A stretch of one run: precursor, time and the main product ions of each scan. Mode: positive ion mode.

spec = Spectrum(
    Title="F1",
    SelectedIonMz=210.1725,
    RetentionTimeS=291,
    moz=[185.990, 165.141, 84.093, 100.099, 158.990, 165.109, 131.071, 82.064, 97.986, 111.121, 138.127, 168.076, 191.116, 144.918, 193.150, 194.083, 107.935, 175.044, 141.977, 113.028, 126.920],
    abundance=[100, 92, 80, 77, 77, 71, 70, 58, 55, 53, 53, 52, 47, 46, 45, 41, 39, 38, 33, 5, 5]
)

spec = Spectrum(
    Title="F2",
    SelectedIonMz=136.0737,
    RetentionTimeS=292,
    moz=[136.074, 115.046, 120.061, 124.054, 124.030, 128.000, 122.038, 122.159],
    abundance=[100, 29, 22, 21, 21, 18, 17, 7]
)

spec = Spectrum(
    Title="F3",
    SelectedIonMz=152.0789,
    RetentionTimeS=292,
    moz=[150.076, 141.073, 129.069, 117.045, 128.025, 138.025, 123.046, 142.058, 108.041, 147.030, 152.077, 138.068, 135.092, 133.058, 111.048, 114.043, 97.998, 112.988, 148.126, 148.025, 109.062, 95.086, 106.989, 120.061, 129.125, 124.058, 76.923],
    abundance=[100, 64, 51, 49, 48, 48, 46, 42, 42, 41, 41, 40, 40, 37, 36, 35, 34, 33, 32, 28, 27, 24, 24, 20, 19, 17, 4]
)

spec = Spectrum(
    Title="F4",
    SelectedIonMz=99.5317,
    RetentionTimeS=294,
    moz=[88.024, 97.030, 87.006, 79.017, 90.013],
    abundance=[100, 57, 47, 33, 10]
)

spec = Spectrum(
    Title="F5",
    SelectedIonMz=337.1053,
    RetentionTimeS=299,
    moz=[337.108, 185.088, 163.850, 234.127, 313.898, 205.004, 335.165, 254.804, 197.091, 177.992, 89.056, 213.113, 240.011, 229.086, 225.200, 169.132, 300.927, 184.907, 187.000, 235.987, 293.037, 321.210, 199.041, 319.275, 267.868, 297.910, 335.305, 245.086],
    abundance=[100, 36, 28, 28, 28, 27, 27, 26, 24, 23, 23, 22, 22, 22, 21, 20, 20, 20, 20, 20, 20, 20, 19, 19, 19, 19, 18, 18]
)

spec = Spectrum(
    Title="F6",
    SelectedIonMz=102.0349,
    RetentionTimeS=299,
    moz=[88.023, 79.017, 100.033, 97.029, 84.960, 91.027],
    abundance=[100, 95, 42, 37, 23, 23]
)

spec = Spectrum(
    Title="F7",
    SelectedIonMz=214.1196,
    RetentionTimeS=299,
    moz=[167.015, 206.918, 198.050, 178.996, 92.902, 159.020, 125.989, 129.053, 149.937, 172.076, 187.122, 151.942, 152.114, 135.968, 89.060, 144.010, 172.951, 82.943, 131.914],
    abundance=[100, 89, 80, 72, 69, 69, 63, 61, 59, 58, 58, 56, 55, 52, 35, 31, 28, 24, 7]
)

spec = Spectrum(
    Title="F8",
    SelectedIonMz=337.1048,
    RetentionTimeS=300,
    moz=[337.107, 172.102, 328.906, 177.017, 295.834, 162.010, 229.113, 295.150, 301.006, 297.104, 313.933, 247.016, 333.831, 157.028, 319.280, 274.169, 301.168, 204.026, 297.025, 317.139, 205.027, 188.894, 191.083, 241.111, 335.191, 232.036, 136.075, 221.152],
    abundance=[100, 42, 37, 35, 31, 30, 29, 28, 27, 27, 26, 25, 25, 25, 25, 23, 22, 21, 21, 21, 20, 19, 18, 18, 18, 16, 16, 14]
)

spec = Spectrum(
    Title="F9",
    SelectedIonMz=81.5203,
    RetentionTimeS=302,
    moz=[79.021, 79.519],
    abundance=[100, 8]
)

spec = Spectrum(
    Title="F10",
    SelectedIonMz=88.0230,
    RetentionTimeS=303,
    moz=[88.021, 86.006, 78.073, 78.038, 78.059],
    abundance=[100, 86, 48, 38, 22]
)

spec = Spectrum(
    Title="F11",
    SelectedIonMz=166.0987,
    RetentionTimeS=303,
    moz=[124.087, 143.996, 84.959, 87.047, 125.986, 162.007, 158.028, 132.067, 142.977, 125.012, 146.060, 149.964, 126.974, 147.993, 163.992, 162.065],
    abundance=[100, 67, 45, 44, 43, 40, 38, 37, 37, 37, 33, 29, 29, 20, 13, 5]
)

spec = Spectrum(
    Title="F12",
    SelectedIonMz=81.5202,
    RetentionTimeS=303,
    moz=[79.019, 79.036, 79.066, 79.081],
    abundance=[100, 23, 22, 16]
)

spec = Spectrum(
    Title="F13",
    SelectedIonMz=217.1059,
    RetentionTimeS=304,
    moz=[217.106, 133.968, 176.996, 158.071, 201.162, 114.096, 146.859, 193.018, 174.994, 192.982, 195.001, 182.116, 177.123, 87.045, 169.986, 152.126, 193.983],
    abundance=[100, 31, 31, 28, 27, 26, 25, 24, 22, 22, 22, 21, 19, 18, 18, 8, 8]
)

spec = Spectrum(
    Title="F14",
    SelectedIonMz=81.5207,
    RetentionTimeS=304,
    moz=[79.018, 79.000, 79.249, 79.175, 75.155],
    abundance=[100, 92, 77, 29, 7]
)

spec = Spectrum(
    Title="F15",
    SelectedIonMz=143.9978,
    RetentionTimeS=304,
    moz=[84.960, 126.001, 116.002, 121.965, 125.986, 131.967, 102.036],
    abundance=[100, 56, 50, 43, 42, 37, 32]
)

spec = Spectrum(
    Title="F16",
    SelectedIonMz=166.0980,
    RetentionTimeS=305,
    moz=[125.985, 166.100, 84.960, 124.088, 143.997, 162.012, 143.977, 149.016, 126.074, 144.964, 127.908, 131.073, 80.947, 123.090, 139.995, 144.123, 125.084, 124.118],
    abundance=[100, 98, 95, 85, 82, 82, 49, 43, 38, 37, 35, 33, 30, 28, 26, 20, 15, 11]
)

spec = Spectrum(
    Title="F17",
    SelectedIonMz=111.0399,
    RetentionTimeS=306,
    moz=[97.029, 99.012, 100.014, 89.007, 96.009, 99.948, 106.029, 98.016, 96.087, 79.014],
    abundance=[100, 48, 43, 40, 36, 32, 23, 12, 11, 7]
)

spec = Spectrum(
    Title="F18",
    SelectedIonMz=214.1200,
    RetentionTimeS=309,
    moz=[162.010, 95.086, 125.979, 203.113, 190.005, 171.115, 181.007, 180.006, 97.986, 127.084, 195.974, 167.010, 148.972, 99.913],
    abundance=[100, 80, 78, 78, 76, 74, 68, 67, 57, 56, 56, 54, 35, 9]
)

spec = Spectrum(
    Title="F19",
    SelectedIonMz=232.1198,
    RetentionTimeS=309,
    moz=[172.100, 121.091, 141.015, 229.065, 144.988, 113.079, 135.177, 214.078, 193.983, 174.049, 214.121, 220.933, 87.045, 184.105, 213.247],
    abundance=[100, 48, 38, 32, 31, 30, 29, 28, 28, 23, 23, 21, 14, 13, 12]
)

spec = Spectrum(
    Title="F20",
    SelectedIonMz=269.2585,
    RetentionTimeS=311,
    moz=[269.257, 186.115, 196.107, 83.088, 101.950, 208.098, 210.050, 114.089, 224.034, 131.998, 226.158, 228.097, 168.091, 187.108, 239.152, 183.083, 137.852, 211.965, 219.010, 261.036, 204.816, 210.768],
    abundance=[100, 61, 36, 32, 31, 29, 27, 24, 24, 24, 23, 23, 22, 21, 21, 19, 18, 17, 15, 10, 4, 3]
)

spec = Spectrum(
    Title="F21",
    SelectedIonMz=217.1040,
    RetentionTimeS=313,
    moz=[217.106, 151.071, 195.050, 105.038, 87.044, 166.935, 191.146, 87.063, 143.069, 133.968, 206.112, 166.984, 141.005, 187.105, 175.934, 207.021, 117.056, 172.099, 134.957, 175.984, 159.122, 188.075, 160.986, 130.881, 164.846, 199.785],
    abundance=[100, 17, 15, 14, 13, 13, 13, 13, 13, 12, 12, 11, 11, 11, 10, 10, 10, 9, 9, 9, 8, 8, 5, 1, 1, 1]
)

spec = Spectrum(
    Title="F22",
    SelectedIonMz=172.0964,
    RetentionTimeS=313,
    moz=[84.082, 114.091, 151.044, 84.964, 147.039, 158.066, 172.095, 150.016, 109.963, 129.933, 125.985, 153.126, 163.076, 126.983, 140.036, 125.968, 132.001, 149.966, 114.155],
    abundance=[100, 85, 81, 80, 78, 76, 71, 70, 67, 65, 63, 61, 59, 57, 56, 51, 49, 38, 16]
)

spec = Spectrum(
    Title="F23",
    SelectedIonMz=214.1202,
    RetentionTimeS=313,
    moz=[94.064, 201.054, 197.074, 125.988, 173.034, 190.043, 202.059, 195.142, 180.991, 186.062, 166.007, 100.071, 131.937, 160.983, 82.013, 143.999, 97.992, 194.947, 198.032, 198.906, 136.934],
    abundance=[100, 100, 89, 88, 88, 85, 80, 77, 75, 75, 71, 69, 69, 69, 66, 63, 62, 55, 51, 18, 15]
)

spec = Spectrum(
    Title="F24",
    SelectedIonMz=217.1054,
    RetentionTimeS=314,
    moz=[217.103, 144.000, 127.117, 176.066, 205.012, 162.012, 199.209, 114.066, 205.123, 187.944, 153.938, 212.991, 175.968, 210.987, 194.063, 212.962, 86.926, 105.992],
    abundance=[100, 33, 30, 26, 25, 22, 18, 17, 16, 16, 15, 12, 11, 10, 8, 8, 2, 2]
)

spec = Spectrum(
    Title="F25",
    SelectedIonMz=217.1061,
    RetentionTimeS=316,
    moz=[217.105, 97.991, 150.946, 164.073, 199.148, 110.972, 171.980, 176.956, 195.940, 197.018, 145.834, 169.986, 170.936],
    abundance=[100, 30, 23, 23, 16, 14, 12, 12, 10, 10, 6, 5, 2]
)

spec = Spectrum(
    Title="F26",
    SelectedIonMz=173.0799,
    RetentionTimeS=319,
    moz=[173.079, 114.092, 150.020, 132.076, 125.034, 131.930, 95.948, 121.023, 83.084, 145.071, 135.026, 157.038, 146.997, 169.986, 110.975, 119.000, 169.947, 109.097, 155.968, 154.097, 105.071],
    abundance=[100, 37, 27, 23, 22, 22, 21, 20, 17, 17, 17, 17, 16, 15, 15, 15, 14, 13, 13, 12, 6]
)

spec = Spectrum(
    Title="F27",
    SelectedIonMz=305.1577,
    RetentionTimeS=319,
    moz=[305.158, 247.007, 249.107, 245.070, 283.035, 135.004, 175.083, 184.968, 153.000, 303.162, 256.966, 291.945, 288.939],
    abundance=[100, 66, 64, 60, 60, 56, 51, 43, 38, 31, 30, 29, 28]
)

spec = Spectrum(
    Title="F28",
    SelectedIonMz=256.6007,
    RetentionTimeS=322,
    moz=[135.080, 239.144, 227.086, 136.087, 245.102, 134.014, 199.055, 239.164, 254.097, 228.109, 214.070, 236.096, 113.057, 156.043, 86.107, 107.086, 228.157, 247.066, 122.973, 196.907, 98.973, 209.049, 185.012, 217.079, 186.902, 221.193, 158.994, 177.107],
    abundance=[100, 96, 61, 47, 45, 39, 39, 38, 38, 37, 37, 37, 36, 35, 34, 34, 34, 34, 32, 32, 32, 32, 31, 30, 30, 29, 27, 27]
)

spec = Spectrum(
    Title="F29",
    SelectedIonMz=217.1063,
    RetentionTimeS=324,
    moz=[217.105, 183.105, 152.892, 169.991, 174.109, 193.974, 207.061, 157.988, 188.004, 84.915],
    abundance=[100, 27, 21, 21, 21, 19, 19, 16, 6, 2]
)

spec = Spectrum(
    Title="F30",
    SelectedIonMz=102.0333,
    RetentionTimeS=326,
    moz=[88.024, 79.020, 97.028, 100.031, 84.960, 92.886, 99.022],
    abundance=[100, 90, 17, 14, 12, 10, 8]
)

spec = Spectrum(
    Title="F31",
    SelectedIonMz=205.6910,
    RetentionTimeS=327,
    moz=[184.186, 195.048, 166.977, 121.113, 162.990, 165.002, 141.977, 195.100, 161.095, 161.004, 156.008, 109.095, 196.015, 144.990, 118.104],
    abundance=[100, 57, 55, 48, 45, 42, 39, 38, 38, 32, 29, 25, 20, 10, 4]
)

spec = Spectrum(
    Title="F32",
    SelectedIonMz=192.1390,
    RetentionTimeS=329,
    moz=[192.141, 119.049, 167.977, 149.968, 126.967, 170.983, 120.058, 149.059, 142.062, 144.954, 110.006, 114.089, 129.023, 133.972, 150.963, 168.971, 122.973, 121.025, 131.091, 155.958, 174.999, 113.125, 100.071, 181.098, 136.082, 137.069],
    abundance=[100, 94, 50, 43, 41, 33, 31, 30, 28, 25, 24, 23, 23, 23, 23, 20, 20, 19, 19, 19, 18, 17, 17, 14, 10, 9]
)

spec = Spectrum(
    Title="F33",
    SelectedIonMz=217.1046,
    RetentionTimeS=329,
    moz=[217.105, 200.176, 177.023, 174.957, 171.997, 198.038, 198.088, 135.963, 191.969, 114.091, 172.081, 194.091, 149.978, 158.016, 215.100, 191.009, 75.050, 181.829],
    abundance=[100, 38, 38, 35, 34, 32, 32, 29, 28, 27, 27, 26, 25, 23, 23, 16, 10, 5]
)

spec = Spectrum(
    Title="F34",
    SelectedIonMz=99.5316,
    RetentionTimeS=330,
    moz=[97.030, 79.016, 97.994, 98.022, 87.004, 96.022],
    abundance=[100, 44, 42, 40, 37, 8]
)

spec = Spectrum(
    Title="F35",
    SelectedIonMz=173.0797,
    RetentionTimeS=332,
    moz=[114.091, 173.079, 87.043, 143.000, 155.978, 115.004, 150.017, 145.069, 128.108],
    abundance=[100, 40, 32, 29, 26, 21, 18, 11, 3]
)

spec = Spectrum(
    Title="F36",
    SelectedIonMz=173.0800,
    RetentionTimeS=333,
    moz=[114.094, 163.079, 141.081, 131.998, 159.110, 115.096, 87.043, 118.065, 150.017, 173.078, 91.054, 151.051, 164.015, 158.098],
    abundance=[100, 55, 53, 49, 48, 46, 43, 42, 36, 35, 35, 32, 30, 24]
)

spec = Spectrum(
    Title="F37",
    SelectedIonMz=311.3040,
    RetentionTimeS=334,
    moz=[311.302, 238.157, 294.321, 204.116, 111.079, 167.131, 301.089, 94.066, 229.035, 203.121, 206.033, 291.317, 161.097, 228.945, 266.915, 247.998, 161.193, 171.115],
    abundance=[100, 38, 35, 35, 34, 32, 29, 28, 27, 25, 25, 25, 23, 21, 18, 12, 7, 3]
)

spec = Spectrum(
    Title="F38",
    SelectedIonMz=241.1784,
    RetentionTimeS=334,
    moz=[241.179, 202.102, 139.074, 162.010, 192.118, 116.972, 200.120, 158.078, 172.092, 178.990, 121.098, 186.136, 220.053, 180.820, 199.170, 137.962, 104.105, 215.765],
    abundance=[100, 32, 29, 28, 28, 25, 22, 22, 22, 22, 21, 19, 18, 15, 14, 8, 2, 2]
)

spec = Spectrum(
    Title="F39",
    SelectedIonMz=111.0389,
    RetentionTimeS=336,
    moz=[88.023, 97.026, 87.005, 106.989, 106.015, 106.031, 98.963, 107.008, 109.037, 108.016, 96.011, 97.992],
    abundance=[100, 87, 85, 56, 53, 48, 47, 43, 40, 39, 37, 29]
)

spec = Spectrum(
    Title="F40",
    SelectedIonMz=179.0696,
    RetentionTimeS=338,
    moz=[161.062, 121.104, 155.085, 118.043, 125.090, 179.070],
    abundance=[100, 59, 45, 44, 41, 36]
)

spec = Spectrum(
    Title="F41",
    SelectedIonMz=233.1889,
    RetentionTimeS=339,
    moz=[172.097, 209.160, 173.098, 216.130, 203.086, 149.951, 87.046, 172.133, 167.949, 173.959, 197.009, 133.965, 180.018, 175.112, 205.012, 158.025, 177.085, 164.922, 123.116, 123.163],
    abundance=[100, 40, 38, 36, 34, 32, 30, 30, 29, 28, 27, 26, 26, 24, 24, 17, 17, 12, 8, 3]
)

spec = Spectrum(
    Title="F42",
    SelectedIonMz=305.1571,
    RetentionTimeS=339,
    moz=[305.156, 220.968, 217.019, 195.139, 300.027, 165.139, 247.123, 303.224, 199.167, 250.043, 172.110, 159.009, 286.272, 294.914, 263.086, 124.120, 247.087, 281.035, 224.040, 260.041, 205.188, 220.064],
    abundance=[100, 29, 26, 25, 24, 22, 21, 20, 19, 19, 19, 18, 18, 18, 16, 16, 16, 15, 15, 15, 14, 12]
)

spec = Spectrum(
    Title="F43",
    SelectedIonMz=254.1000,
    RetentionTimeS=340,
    moz=[172.097, 254.103, 194.085, 196.081, 215.123, 210.220, 162.009, 212.017, 211.950, 111.925, 214.125, 193.144, 231.000, 237.218, 88.047, 247.150, 99.988, 239.149, 195.105, 235.009, 196.003, 212.147, 235.110, 165.106, 175.112, 202.090, 241.846],
    abundance=[100, 40, 22, 17, 17, 16, 16, 16, 15, 15, 15, 14, 14, 14, 14, 13, 13, 13, 12, 12, 12, 12, 11, 11, 11, 10, 10]
)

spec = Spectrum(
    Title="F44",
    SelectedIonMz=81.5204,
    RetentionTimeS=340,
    moz=[79.017],
    abundance=[100]
)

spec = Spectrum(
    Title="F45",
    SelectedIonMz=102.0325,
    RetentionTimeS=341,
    moz=[88.023, 97.028, 79.017, 98.022, 78.970, 97.008, 79.113, 84.967, 82.024, 98.967, 83.987, 96.866, 100.121, 94.959],
    abundance=[100, 57, 26, 22, 16, 16, 15, 15, 13, 12, 9, 7, 7, 3]
)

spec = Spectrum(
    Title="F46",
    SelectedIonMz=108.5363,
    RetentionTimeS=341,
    moz=[79.023, 87.003, 94.977, 95.014, 95.027, 97.992],
    abundance=[100, 82, 75, 69, 62, 46]
)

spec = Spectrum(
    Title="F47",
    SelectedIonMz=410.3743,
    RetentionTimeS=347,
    moz=[350.338, 377.329, 367.365, 255.162, 191.028, 226.218, 333.307, 133.072, 180.128, 385.893, 182.156, 389.977, 282.286, 348.329, 167.038, 393.349, 194.986, 350.936, 365.372, 407.067, 194.112, 338.348, 374.096, 247.150, 331.213, 222.187, 276.031, 376.320],
    abundance=[100, 95, 91, 90, 79, 76, 73, 69, 69, 67, 66, 64, 62, 62, 61, 61, 58, 58, 56, 56, 55, 54, 52, 51, 51, 50, 50, 50]
)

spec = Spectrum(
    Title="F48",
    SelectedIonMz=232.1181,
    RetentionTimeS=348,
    moz=[87.045, 172.091, 173.131, 143.998, 211.933, 213.194, 147.082, 178.993, 134.014, 172.987, 156.890, 140.993, 127.984, 191.963, 173.105, 169.985, 225.993],
    abundance=[100, 99, 61, 58, 55, 54, 49, 48, 47, 46, 43, 39, 35, 32, 24, 14, 14]
)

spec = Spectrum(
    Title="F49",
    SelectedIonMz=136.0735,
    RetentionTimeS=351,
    moz=[136.073, 126.043, 113.036, 97.989, 133.058, 128.004],
    abundance=[100, 13, 9, 9, 9, 1]
)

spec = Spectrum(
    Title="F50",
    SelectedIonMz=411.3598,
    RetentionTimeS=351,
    moz=[411.363, 151.149, 197.060, 311.120, 155.090, 269.999, 351.249, 377.326, 324.051, 184.166, 297.298, 334.365, 301.181, 223.023, 306.111, 376.321, 274.925, 222.973, 331.216, 392.128, 333.327, 347.173, 358.311, 371.846, 393.345, 372.160, 351.350, 372.916],
    abundance=[100, 39, 38, 35, 33, 33, 32, 32, 30, 30, 30, 30, 29, 27, 27, 27, 26, 25, 25, 25, 25, 25, 25, 25, 25, 24, 23, 23]
)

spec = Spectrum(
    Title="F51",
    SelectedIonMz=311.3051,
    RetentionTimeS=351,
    moz=[311.303, 179.035, 177.130, 252.896, 181.995, 251.854, 297.086, 184.201, 206.109, 206.926, 152.015, 253.134, 287.990, 266.915, 172.987, 261.917, 309.292, 270.958, 213.992, 230.140, 264.769, 166.206],
    abundance=[100, 41, 40, 39, 38, 38, 37, 36, 35, 32, 31, 30, 29, 26, 24, 24, 24, 22, 14, 14, 10, 3]
)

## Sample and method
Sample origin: Pan troglodytes
Instrument: maXis
Study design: Skin swabs from Hadza people and from chimpanzees, plus environmental items such as repellents, were profiled by untargeted LC-MS/MS. The design compares skin of different body sites and species against control blanks.
Preparation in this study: Skin swabs extracted; C18 reversed-phase LC-MS/MS, positive mode, maXis qTOF.
Method: C18 reversed-phase, positive mode, maXis
Material: skin swab
Project: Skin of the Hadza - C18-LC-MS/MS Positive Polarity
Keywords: food, honey, plants, environment
